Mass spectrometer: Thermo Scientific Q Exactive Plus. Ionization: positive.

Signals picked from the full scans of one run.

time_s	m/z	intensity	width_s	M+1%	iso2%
384	234.147	2.5e6	4	24	-
384	387.260	8.6e5	4	18	-
384	467.286	5.6e5	4	24	-
386	536.327	9.8e5	10	23	-
386	400.254	5.3e5	9	19	-
387	359.229	2.3e6	5	18	-
388	402.269	4.1e6	5	17	3
388	88.076	2.8e6	74	-	-
388	385.243	7.5e5	5	16	-
388	358.243	1.1e6	5	20	-
389	241.107	3.6e6	4	14	-
389	117.070	3.2e6	4	9	3
389	195.101	2.4e6	4	10	-
389	481.261	1.9e6	4	21	-
389	223.096	1.6e6	4	12	-
389	177.091	9.7e5	4	15	-
389	455.248	9.4e5	3	25	-
389	258.134	9.1e5	4	13	-
389	312.201	8.5e5	4	14	-
389	163.075	7.0e5	4	-	-
389	205.086	6.4e5	4	-	-
389	286.165	5.9e5	5	17	-
390	328.233	1.0e6	12	16	-
390	263.089	8.7e5	4	10	-
390	355.196	7.6e5	4	14	-
390	311.206	6.0e5	11	12	20
390	119.085	4.7e5	6	-	-
391	449.107	3.2e6	4	21	-
391	209.117	2.5e6	8	12	-
391	474.198	7.7e5	15	25	-
392	272.185	8.1e5	10	13	-
392	191.107	6.6e5	6	13	-
392	249.110	5.8e5	4	-	-
395	342.212	1.3e6	5	15	-
395	500.271	7.0e5	4	22	-
395	416.249	6.2e5	14	17	-
396	532.296	5.7e5	11	25	-
396	355.102	4.8e5	3	-	-
397	504.264	2.8e6	11	20	-
397	516.302	2.8e6	3	27	-
397	518.317	2.7e6	8	25	-
397	394.197	8.9e5	4	22	-
397	373.226	8.1e5	4	-	-
397	495.241	7.1e5	4	21	-
397	473.259	3.1e6	4	21	4
397	611.160	6.6e5	4	32	-
398	645.345	5.2e5	3	28	-
400	386.202	5.4e5	15	19	-
400	676.317	1.9e6	3	36	9
400	313.118	1.6e6	4	16	-
400	360.212	6.7e5	4	-	-
401	329.174	2.2e6	4	21	-
401	365.195	2.1e6	4	22	-
401	285.185	1.6e6	4	21	-
401	283.169	5.0e5	4	18	-
402	318.181	9.6e5	4	18	-
402	225.112	7.4e5	4	12	-
403	580.353	7.8e5	10	-	-
405	252.086	2.5e6	4	13	-
405	374.228	5.0e5	4	17	-
406	446.295	3.0e6	5	20	4
406	525.287	1.2e6	4	25	-
406	429.269	5.1e5	5	22	-
406	499.274	8.4e5	4	26	-
407	595.165	3.2e6	8	31	8
407	579.170	7.1e5	3	29	-
407	342.238	6.5e5	4	18	-
410	402.269	1.0e6	4	19	-
410	302.207	5.9e5	3	17	-
410	325.092	5.6e5	4	15	-
410	339.191	2.9e6	4	18	-
411	372.259	1.3e6	7	18	-
411	248.103	6.3e5	5	-	-
412	399.222	6.5e5	5	17	-
413	323.160	7.8e5	6	17	15
414	517.285	3.0e6	4	25	5
414	548.290	2.6e6	14	27	-
414	562.343	2.0e6	8	24	-
414	539.266	8.6e5	4	28	-
415	433.242	3.9e6	4	43	-
415	493.265	1.2e6	3	25	-
415	281.196	6.7e5	10	19	-
415	360.212	5.0e5	6	-	-
416	632.327	1.3e6	4	33	9
416	312.201	6.7e5	5	13	-
417	624.379	8.3e5	8	26	8
417	174.128	7.7e5	647	-	-
418	118.086	2.5e6	257	-	-
418	386.238	1.3e6	4	17	-
418	430.228	6.4e5	14	19	-
418	344.254	5.3e5	4	22	-
418	318.181	1.8e6	4	19	-
418	313.069	1.0e6	6	20	-
418	394.197	6.6e5	4	18	-
419	500.285	3.6e6	3	26	5
419	285.185	3.2e6	7	20	2
419	418.237	2.0e6	4	41	-
419	303.195	1.6e6	6	22	-
419	356.228	5.9e5	5	-	-
419	591.277	5.3e5	5	32	-
421	592.389	4.0e6	3	28	6
421	569.313	1.3e6	5	28	-
421	579.170	1.2e6	3	32	-
421	274.170	9.2e5	3	19	-
421	111.080	8.3e5	7	7	-
421	543.300	7.9e5	4	28	-
422	490.321	2.0e6	5	23	5
422	425.245	1.3e6	4	49	-
423	330.118	1.0e6	4	16	-
423	179.070	6.4e5	4	-	-
424	360.129	2.5e6	4	15	-
424	343.102	1.8e6	4	17	-
424	209.081	7.2e5	4	-	-
424	167.070	5.2e5	4	-	-
425	388.160	4.8e5	4	-	-
426	313.154	5.9e5	5	19	-
426	385.022	5.7e5	4	16	-
428	561.311	2.5e6	6	26	6
428	606.369	1.3e6	10	29	-
428	446.296	8.7e5	4	20	-
429	592.317	2.4e6	14	26	6
430	416.285	1.0e6	7	19	-
431	443.248	5.6e5	5	20	-
432	193.049	7.1e5	5	12	-
432	217.122	6.8e5	4	22	-
432	255.086	5.1e5	5	-	-
434	313.209	3.6e6	3	27	-
434	636.415	2.9e6	3	28	7
434	344.254	1.0e6	4	15	-
434	613.340	9.7e5	3	28	-
435	245.092	1.2e6	3	13	-
435	313.079	1.1e6	5	13	-
435	336.155	1.0e6	3	14	-
435	273.087	9.1e5	3	17	-
435	130.065	7.5e5	4	-	-
435	587.326	6.8e5	4	30	-
436	394.197	1.1e6	4	19	-
437	534.347	1.4e6	4	24	5
437	430.264	9.8e5	5	18	-
437	474.254	6.2e5	14	20	-
438	303.172	1.0e6	7	26	-
438	342.248	6.5e5	8	17	-
439	320.199	1.9e6	7	30	-
439	311.686	1.4e6	7	27	-
439	356.228	8.1e5	11	-	-
440	339.107	9.0e5	4	18	-
442	207.065	1.9e6	4	10	-
442	605.337	1.8e6	7	30	7
442	650.395	1.1e6	8	36	-
442	318.181	9.3e5	4	15	-
442	365.233	8.7e5	9	32	-
442	225.076	8.5e5	4	12	-
442	636.343	2.1e6	14	29	7
444	490.322	8.5e5	4	25	-
444	415.291	8.1e5	4	22	-
446	635.384	4.1e6	4	32	8
446	680.442	2.2e6	4	32	7
446	657.366	7.7e5	3	24	-
446	349.238	7.0e5	4	35	-
446	337.700	5.9e5	4	37	-
446	340.725	4.7e5	3	32	-
447	316.180	1.3e6	5	33	-
447	460.311	8.8e5	7	20	-
447	324.694	7.6e5	4	27	-
448	504.301	3.9e6	5	23	5
448	487.274	5.2e5	5	27	-
449	131.085	4.9e5	6	-	-
450	578.374	9.9e5	5	29	-
451	251.185	2.5e6	9	14	-
453	387.246	9.6e5	9	42	-
453	394.203	6.8e5	4	40	-
453	369.727	4.8e5	9	34	-
453	787.398	4.7e5	4	44	-
454	325.186	3.4e6	7	33	-
454	649.363	1.1e6	7	31	-
454	694.421	6.7e5	10	36	-
454	474.290	8.3e5	5	21	-
454	518.280	5.9e5	13	22	-
455	680.369	1.8e6	12	29	7
458	679.410	2.3e6	4	35	9
458	724.468	1.2e6	6	38	9
458	386.274	7.2e5	9	21	-
458	359.713	6.1e5	5	36	-
458	701.392	4.8e5	4	32	-
458	371.251	3.0e6	5	36	-
458	362.737	5.7e5	5	47	-
459	338.193	2.2e6	3	32	-
459	346.707	1.6e6	3	29	-
459	349.202	9.8e5	11	28	-
459	534.347	6.7e5	4	25	-
459	504.280	6.2e5	3	23	-
459	340.689	5.6e5	7	30	-
460	299.112	3.3e6	4	16	3
460	237.076	1.4e6	4	12	-
460	321.094	1.2e6	4	15	-
460	316.139	9.2e5	4	15	-
460	193.049	8.4e5	4	-	-
461	88.076	2.6e6	57	-	-
461	344.170	8.0e5	4	15	-
462	504.337	6.5e5	7	26	-
462	711.419	1.8e6	10	-	-
462	409.259	1.1e6	9	35	-
462	622.400	8.0e5	4	34	-
463	548.327	3.5e6	5	26	6
463	275.091	8.8e5	4	14	-
463	531.300	4.8e5	5	26	-
464	379.175	5.0e5	4	21	-
465	378.240	1.2e6	8	29	-
465	712.422	4.8e5	10	-	-
466	693.390	5.2e5	6	35	-
466	724.395	1.4e6	12	32	8
467	234.076	6.2e5	4	-	-
468	768.494	1.0e6	4	33	10
469	393.264	3.6e6	4	39	-
469	723.436	1.3e6	4	36	9
469	384.751	7.1e5	4	42	-
469	381.726	6.7e5	4	33	-
469	82.273	5.1e5	4	-	-
470	518.316	6.0e5	6	25	-
470	562.306	5.4e5	13	30	-
470	360.206	2.5e6	4	33	-
470	368.719	1.3e6	4	28	-
470	362.701	8.7e5	10	36	-
470	354.188	6.0e5	10	36	-
471	371.215	1.9e6	11	34	-
471	253.150	5.3e5	4	23	-
472	578.374	5.7e5	4	26	-
473	431.272	9.2e5	9	40	-
474	430.300	6.7e5	8	23	-
475	548.363	4.9e5	7	28	-
476	754.442	3.1e6	10	38	9
476	400.253	1.9e6	7	42	-
477	592.353	3.1e6	5	27	7
478	163.133	6.5e5	631	9	-
478	812.520	1.1e6	3	41	-
478	768.421	7.6e5	11	40	10
478	403.739	7.3e5	3	38	-
478	406.764	6.6e5	3	39	-
478	767.462	6.2e5	4	40	-
480	382.219	2.2e6	4	35	-
480	390.733	1.1e6	4	28	-
480	376.201	7.5e5	8	35	-
480	504.207	5.4e5	3	-	-
481	384.715	1.3e6	9	36	-
482	393.228	3.5e6	11	36	-
482	453.285	1.0e6	9	44	-
483	343.138	4.0e6	4	17	-
483	388.196	3.6e6	5	18	-
483	365.120	2.4e6	5	17	-
483	237.076	1.9e6	4	13	-
484	433.112	3.8e6	3	22	4
484	234.076	1.1e6	3	13	-
484	562.342	5.8e5	5	29	-
484	606.332	5.5e5	14	28	-
485	364.243	7.1e5	4	37	-
486	798.468	2.1e6	10	38	11
486	422.267	2.1e6	8	42	-
488	437.290	3.6e6	4	43	-
488	425.752	7.7e5	4	36	-
488	856.546	5.4e5	4	46	-
488	428.777	5.0e5	4	48	-
489	415.241	3.7e6	10	40	-
489	407.230	5.7e5	10	31	-
490	636.379	3.0e6	4	29	7
490	404.233	2.1e6	3	41	-
490	303.050	1.3e6	4	14	-
490	412.746	1.1e6	4	-	-
490	474.327	6.3e5	8	30	-
490	842.494	1.3e6	9	39	14
490	475.298	8.2e5	10	45	-
490	398.214	7.4e5	8	36	-
491	406.728	1.4e6	10	-	-
492	356.264	5.2e5	8	-	-
494	422.231	5.3e5	12	37	-
494	386.256	7.7e5	4	39	-
495	444.280	1.7e6	8	41	-
497	872.541	3.4e6	5	40	14
497	459.303	3.0e6	4	44	-
497	447.765	7.1e5	4	39	-
497	450.790	5.9e5	4	40	-
497	650.358	4.8e5	14	34	-
498	319.044	1.9e6	4	17	-
498	374.144	5.5e5	8	15	-
498	419.735	5.5e5	6	-	-
498	900.572	4.7e5	5	44	-
498	437.254	3.9e6	10	41	-
498	271.060	7.8e5	4	17	-
498	497.311	7.5e5	10	50	-
499	426.246	1.7e6	4	47	-
499	428.741	1.4e6	10	41	-
499	434.759	8.7e5	4	-	-
501	680.405	2.3e6	4	32	8
501	420.227	8.7e5	8	42	-
502	432.222	3.5e6	5	20	4
502	387.165	3.4e6	5	20	3
502	409.146	2.0e6	5	20	-
502	886.520	1.1e6	9	41	12
502	237.075	7.9e5	5	-	-
503	444.244	7.0e5	10	37	-
503	518.353	5.6e5	8	26	-
504	466.293	1.7e6	8	44	-
504	408.269	8.7e5	4	38	-
505	916.567	3.0e6	4	44	15
505	481.316	2.9e6	4	51	-
506	349.220	1.2e6	7	37	-
506	340.707	7.3e5	8	-	-
506	469.778	6.9e5	4	49	-
506	364.243	5.9e5	4	38	-
507	459.267	3.9e6	10	41	-
507	448.259	1.7e6	3	46	-
507	456.772	7.8e5	4	-	-
507	519.324	6.7e5	10	48	-
508	433.112	3.7e6	4	22	3
508	118.086	1.9e6	22	-	-
509	351.016	1.7e6	4	15	-
509	400.290	6.3e5	8	22	-
510	450.754	1.5e6	9	43	-
510	449.107	1.3e6	4	22	-
510	442.240	7.9e5	8	47	-
510	218.211	3.1e6	4	13	-
510	930.546	7.5e5	8	42	13
512	371.233	2.8e6	5	35	-
512	724.431	1.5e6	5	33	10
512	362.719	1.3e6	8	32	-
512	488.306	1.2e6	8	42	-
512	340.209	6.4e5	4	30	-
512	174.185	5.2e5	4	-	-
513	960.593	2.6e6	4	48	16
513	503.329	2.3e6	4	56	-
513	430.282	6.7e5	4	48	-
513	491.791	6.3e5	4	53	-
513	532.332	5.7e5	6	-	-
514	127.015	3.0e6	5	-	-
514	228.136	1.7e6	5	7	-
514	541.337	6.5e5	10	53	-
514	205.060	5.9e5	5	-	-
515	481.280	4.2e6	10	46	-
515	470.271	1.4e6	5	49	-
515	418.170	8.7e5	6	22	-
515	478.785	7.2e5	4	-	-
515	466.257	6.2e5	10	54	-
515	446.201	5.4e5	4	21	-
515	423.125	5.4e5	7	22	-
516	88.076	2.5e6	4	-	-
516	974.573	7.3e5	8	51	18
516	562.379	5.1e5	7	24	-
517	356.206	1.1e6	3	15	-
517	386.256	6.2e5	4	44	-
518	472.767	1.5e6	8	44	-
518	438.229	5.7e5	3	50	-
518	431.191	2.5e6	4	19	-
518	476.248	1.9e6	5	23	-
518	464.253	8.2e5	7	49	-
518	453.172	8.1e5	6	23	-
518	237.075	5.5e5	4	-	-
520	510.319	1.1e6	7	51	-
520	679.296	8.8e5	4	44	-
520	378.222	5.7e5	10	39	-
521	525.342	2.4e6	4	55	-
521	1004.619	2.3e6	3	51	16
521	452.295	7.8e5	4	51	-
521	513.804	6.4e5	4	43	-
521	563.350	5.9e5	10	55	-
521	443.782	5.0e5	3	38	-
522	384.733	1.8e6	4	36	-
522	768.457	8.7e5	4	38	10
522	488.270	6.8e5	12	51	-
522	362.222	5.9e5	4	-	-
522	393.246	3.7e6	4	39	-
523	503.293	3.8e6	10	50	-
523	492.284	1.4e6	4	51	-
523	444.316	6.8e5	6	18	-
523	500.798	5.5e5	4	-	-
523	1018.598	5.2e5	7	47	17
524	319.165	7.0e5	3	18	-
526	408.269	6.9e5	3	38	-
526	468.306	6.3e5	4	27	-
526	494.780	1.5e6	9	49	-
526	486.266	8.1e5	7	48	-
527	532.332	8.7e5	7	49	-
528	354.191	2.4e6	4	20	-
528	171.149	2.3e6	648	-	-
528	547.355	1.7e6	4	48	-
528	1048.645	1.1e6	4	55	18
528	535.817	6.3e5	4	41	-
529	309.227	4.0e6	10	17	2
529	326.253	1.1e6	10	17	-
529	474.308	6.0e5	5	60	-
529	585.363	5.3e5	10	58	-
530	462.196	1.1e6	12	22	-
530	400.235	8.2e5	9	37	-
530	510.283	7.2e5	10	53	-
530	467.152	5.4e5	6	21	-
530	525.807	2.0e6	9	33	-
530	514.297	1.1e6	4	52	-
530	522.811	4.9e5	4	-	-
531	415.259	4.1e6	5	38	-
531	406.745	1.8e6	8	39	-
531	812.483	5.7e5	5	36	-
531	398.232	5.2e5	7	42	-
